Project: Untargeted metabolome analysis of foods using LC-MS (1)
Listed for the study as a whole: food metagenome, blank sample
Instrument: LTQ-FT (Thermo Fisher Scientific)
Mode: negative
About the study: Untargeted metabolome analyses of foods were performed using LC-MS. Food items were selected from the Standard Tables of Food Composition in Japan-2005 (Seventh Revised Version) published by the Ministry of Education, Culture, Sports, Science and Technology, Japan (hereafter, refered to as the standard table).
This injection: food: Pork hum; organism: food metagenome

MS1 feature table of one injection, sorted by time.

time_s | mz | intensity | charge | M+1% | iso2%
2253 | 1220.512 | 1.3e4 | 1 | 64 | -
2255 | 713.319 | 1.3e4 | - | - | -
2257 | 849.366 | 4.2e4 | 1 | 47 | -
2257 | 1031.465 | 3.4e4 | 1 | 41 | 19
2257 | 827.898 | 1.4e4 | 2 | 93 | -
2259 | 696.429 | 2.9e4 | 1 | 40 | -
2259 | 998.525 | 1.5e4 | 2 | 88 | -
2259 | 343.125 | 1.2e4 | - | - | -
2263 | 1051.546 | 7.3e4 | 2 | 95 | -
2263 | 1271.677 | 2.4e4 | 2 | 111 | -
2263 | 929.440 | 1.2e4 | 2 | 114 | -
2263 | 1387.637 | 1.2e4 | 1 | 117 | -
2265 | 383.230 | 1.9e4 | 1 | 22 | -
2268 | 963.006 | 2.5e4 | 2 | 111 | -
2268 | 986.010 | 1.3e4 | 2 | 81 | -
2270 | 638.352 | 3.4e4 | 1 | 36 | -
2270 | 505.194 | 2.4e4 | 1 | 22 | -
2270 | 411.261 | 2.1e4 | - | - | -
2270 | 942.462 | 1.5e4 | 2 | 114 | -
2270 | 1174.624 | 1.2e4 | 1 | 50 | -
2276 | 712.315 | 4.5e4 | 1 | 31 | -
2276 | 1056.045 | 2.6e4 | 2 | 102 | -
2276 | 1122.606 | 1.6e4 | 1 | 28 | -
2276 | 1099.527 | 1.2e4 | 1 | 33 | -
2278 | 862.909 | 4.5e4 | 2 | 70 | -
2278 | 959.496 | 1.3e4 | 2 | 95 | -
2280 | 898.427 | 3.0e4 | 2 | 90 | -
2280 | 1081.055 | 2.6e4 | 2 | 114 | -
2280 | 1097.594 | 2.6e4 | 1 | 56 | 13
2280 | 1048.501 | 1.3e4 | 2 | 124 | -
2282 | 938.459 | 2.5e4 | 1 | 57 | -
2285 | 913.418 | 4.6e4 | 2 | 94 | -
2285 | 994.011 | 3.6e4 | 2 | 98 | -
2285 | 1169.644 | 3.5e4 | 1 | 58 | 21
2287 | 512.309 | 5.2e4 | 1 | 24 | -
2287 | 1020.528 | 2.0e4 | - | - | -
2287 | 1066.545 | 1.4e4 | 2 | 106 | -
2287 | 392.183 | 1.4e4 | - | - | -
2287 | 909.931 | 1.3e4 | 2 | 108 | -
2287 | 828.410 | 1.3e4 | 1 | 41 | -
2289 | 1167.106 | 1.9e4 | 2 | 97 | -
2291 | 932.951 | 7.3e4 | 2 | 90 | -
2291 | 810.401 | 1.4e4 | 2 | 85 | -
2291 | 1324.655 | 1.3e4 | 1 | 65 | -
2293 | 881.473 | 2.8e4 | 1 | 43 | 15
2293 | 978.491 | 1.2e4 | 1 | 41 | -
2296 | 824.398 | 1.7e4 | 2 | 73 | -
2298 | 974.452 | 6.7e4 | 2 | 96 | -
2298 | 609.325 | 6.1e4 | 1 | 34 | -
2298 | 970.486 | 2.6e4 | 1 | 42 | -
2300 | 726.852 | 5.8e4 | 2 | 69 | -
2300 | 1104.950 | 2.9e4 | 2 | 105 | -
2300 | 828.868 | 2.3e4 | 2 | 63 | -
2303 | 748.318 | 4.5e4 | 1 | 29 | -
2303 | 1011.573 | 2.5e4 | 1 | 48 | -
2303 | 880.898 | 1.7e4 | 2 | 89 | -
2305 | 1345.719 | 1.8e4 | 1 | 75 | -
2305 | 1326.207 | 1.2e4 | 2 | 167 | -
2307 | 1241.096 | 3.0e4 | 2 | 123 | -
2307 | 1100.077 | 2.1e4 | 2 | 124 | -
2307 | 913.910 | 1.6e4 | - | - | -
2310 | 725.856 | 3.6e4 | 2 | 76 | -
2310 | 610.357 | 2.5e4 | 1 | 34 | -
2310 | 860.416 | 1.5e4 | 1 | 56 | -
2310 | 756.365 | 1.3e4 | 2 | 78 | -
2312 | 1334.145 | 2.9e4 | 2 | 163 | -
2312 | 981.538 | 2.7e4 | 1 | 38 | -
2312 | 929.495 | 1.8e4 | 1 | 35 | -
2312 | 517.229 | 1.7e4 | - | - | -
2312 | 563.234 | 1.6e4 | - | - | -
2312 | 996.436 | 1.4e4 | 2 | 125 | -
2312 | 553.206 | 1.4e4 | - | - | -
2314 | 857.489 | 2.8e4 | 1 | 43 | -
2317 | 1375.338 | 1.4e4 | - | - | -
2317 | 666.346 | 1.4e4 | 2 | 59 | -
2317 | 1117.077 | 1.3e4 | - | - | -
2319 | 1375.003 | 1.8e4 | 1 | 57 | -
2319 | 1333.701 | 1.7e4 | 1 | 71 | -
2319 | 1045.036 | 1.7e4 | - | - | -
2322 | 1037.472 | 2.0e4 | 2 | 103 | -
2322 | 1014.454 | 1.6e4 | 1 | 56 | 17
2322 | 305.070 | 1.5e4 | - | - | -
2322 | 1375.670 | 1.2e4 | - | - | -
2324 | 732.328 | 3.0e4 | 2 | 89 | -
2327 | 641.351 | 7.6e4 | 1 | 25 | -
2327 | 900.873 | 6.2e4 | 2 | 77 | -
2329 | 842.463 | 3.5e4 | 1 | 52 | -
2329 | 1039.501 | 2.1e4 | 1 | 59 | -
2329 | 577.336 | 1.6e4 | 1 | 36 | -
2331 | 782.411 | 3.2e4 | 2 | 66 | -
2331 | 1059.494 | 1.3e4 | 2 | 117 | -
2333 | 963.454 | 2.8e4 | 1 | 40 | -
2333 | 911.943 | 1.9e4 | 2 | 91 | -
2333 | 920.913 | 1.6e4 | 2 | 87 | -
2335 | 1043.983 | 5.1e4 | 2 | 117 | -
2335 | 449.109 | 2.0e4 | 1 | 32 | -
2335 | 878.461 | 1.6e4 | 2 | 83 | -
2337 | 742.409 | 7.1e4 | 1 | 33 | 6
2337 | 779.837 | 2.6e4 | 2 | 85 | -
2337 | 1063.521 | 1.5e4 | 2 | 71 | -
2340 | 584.294 | 6.7e4 | 1 | 29 | -
2340 | 343.125 | 1.4e4 | - | - | -
2340 | 803.357 | 1.2e4 | - | - | -
2342 | 953.957 | 2.4e4 | 2 | 107 | -
2342 | 744.319 | 1.8e4 | 2 | 92 | -
2342 | 1166.528 | 1.2e4 | - | - | -
2345 | 706.414 | 5.6e4 | 1 | 37 | 7
2345 | 868.478 | 2.8e4 | 1 | 49 | -
2345 | 1304.662 | 2.3e4 | 2 | 136 | -
2347 | 817.899 | 3.8e4 | 2 | 58 | -
2347 | 813.436 | 3.4e4 | 2 | 83 | -
2347 | 1231.653 | 2.0e4 | 2 | 135 | -
2347 | 899.411 | 1.3e4 | - | - | -
2347 | 1022.971 | 1.3e4 | 2 | 118 | -
2347 | 728.384 | 1.2e4 | 2 | 85 | -
2349 | 821.419 | 3.6e4 | 1 | 34 | -
2349 | 1207.630 | 1.8e4 | 2 | 134 | -
2349 | 1254.654 | 1.4e4 | 2 | 127 | -
2349 | 650.330 | 1.3e4 | - | - | -
2351 | 600.300 | 3.4e4 | 1 | 22 | -
2351 | 1055.985 | 3.2e4 | 2 | 78 | -
2351 | 1123.553 | 1.2e4 | 2 | 123 | -
2354 | 1085.560 | 5.6e4 | 1 | 50 | 15
2354 | 1219.136 | 5.3e4 | 2 | 121 | -
2354 | 933.369 | 1.9e4 | 1 | 36 | -
2354 | 542.276 | 1.5e4 | - | - | -
2354 | 1077.547 | 1.2e4 | 2 | 128 | -
2356 | 1196.133 | 3.3e4 | 2 | 112 | -
2356 | 1152.023 | 2.7e4 | 2 | 149 | -
2356 | 832.871 | 2.2e4 | 2 | 106 | -
2356 | 1214.120 | 1.5e4 | 2 | 106 | -
2359 | 1340.182 | 2.6e4 | 2 | 158 | -
2359 | 378.167 | 1.4e4 | - | - | -
2361 | 894.446 | 2.0e4 | 2 | 128 | -
2361 | 1035.511 | 1.4e4 | 1 | 41 | -
2361 | 1030.469 | 1.4e4 | 2 | 100 | -
2361 | 565.214 | 1.3e4 | 1 | 27 | -
2361 | 875.413 | 1.2e4 | 2 | 80 | -
2361 | 1300.682 | 1.2e4 | - | - | -
2364 | 996.501 | 4.1e4 | 1 | 40 | -
2364 | 864.458 | 1.7e4 | 2 | 105 | -
2364 | 546.278 | 1.5e4 | - | - | -
2366 | 835.457 | 5.6e4 | 1 | 37 | -
2366 | 1133.094 | 2.7e4 | 2 | 132 | -
2366 | 1023.519 | 1.5e4 | 2 | 130 | -
2369 | 415.199 | 4.3e4 | - | - | -
2371 | 936.391 | 4.5e4 | 2 | 108 | -
2371 | 869.431 | 2.7e4 | 2 | 82 | -
2373 | 1101.496 | 6.6e4 | 2 | 113 | -
2373 | 920.362 | 1.2e4 | 1 | 68 | -
2375 | 915.396 | 6.0e4 | 2 | 98 | -
2375 | 919.956 | 3.2e4 | 2 | 106 | -
2377 | 1041.986 | 5.4e4 | 2 | 119 | -
2377 | 343.125 | 1.6e4 | - | - | -
2380 | 769.805 | 2.8e4 | 2 | 81 | -
2382 | 1210.611 | 2.6e4 | 1 | 84 | 31
2382 | 695.373 | 2.4e4 | 1 | 32 | -
2382 | 543.278 | 1.4e4 | - | - | -
2382 | 1206.499 | 1.3e4 | 1 | 55 | -
2384 | 921.000 | 4.6e4 | 2 | 97 | -
2384 | 973.480 | 1.8e4 | 2 | 76 | -
2384 | 652.367 | 1.6e4 | - | - | -
2384 | 1348.106 | 1.5e4 | 2 | 201 | -
2384 | 1185.625 | 1.2e4 | - | - | -
2386 | 538.324 | 3.8e4 | 1 | 32 | -
2386 | 1056.037 | 3.2e4 | 2 | 133 | -
2386 | 1063.525 | 3.1e4 | 2 | 96 | -
2386 | 850.439 | 1.7e4 | 2 | 96 | -
2386 | 1223.541 | 1.6e4 | 2 | 92 | -
2386 | 919.469 | 1.4e4 | - | - | -
2388 | 810.915 | 1.6e4 | 2 | 83 | -
2391 | 1233.553 | 5.4e4 | 2 | 139 | -
2393 | 623.161 | 6.4e4 | 1 | 30 | -
2393 | 811.406 | 2.5e4 | 2 | 99 | -
2393 | 577.156 | 2.2e4 | 1 | 26 | -
2393 | 613.133 | 1.6e4 | 1 | 28 | 30
2393 | 1032.540 | 1.4e4 | 2 | 114 | -
2393 | 882.961 | 1.2e4 | 2 | 99 | -
2395 | 943.490 | 7.1e4 | 2 | 110 | -
2395 | 1025.385 | 3.8e4 | 1 | 50 | 18
2395 | 426.190 | 1.5e4 | - | - | -
2398 | 995.404 | 5.9e4 | 1 | 45 | 15
2398 | 1077.506 | 5.2e4 | 2 | 118 | -
2398 | 961.475 | 3.4e4 | 2 | 85 | -
2398 | 1340.640 | 2.9e4 | 2 | 162 | -
2398 | 996.993 | 2.9e4 | 2 | 106 | -
2398 | 934.462 | 2.0e4 | 1 | 58 | -
2398 | 1214.605 | 1.3e4 | 2 | 81 | -
2398 | 1265.275 | 1.2e4 | - | - | -
2400 | 1047.516 | 3.9e4 | 2 | 115 | -
2400 | 1011.998 | 3.7e4 | 2 | 117 | -
2400 | 933.939 | 3.6e4 | 2 | 95 | -
2400 | 800.863 | 1.2e4 | - | - | -
2402 | 1079.515 | 4.5e4 | - | - | -
2402 | 1013.477 | 2.3e4 | 2 | 82 | -
2402 | 1209.575 | 1.5e4 | 1 | 56 | -
2402 | 1098.544 | 1.4e4 | 1 | 45 | -
2402 | 1151.576 | 1.3e4 | - | - | -
2402 | 941.976 | 1.2e4 | 2 | 117 | -
2405 | 1078.846 | 7.5e4 | 1 | 27 | -
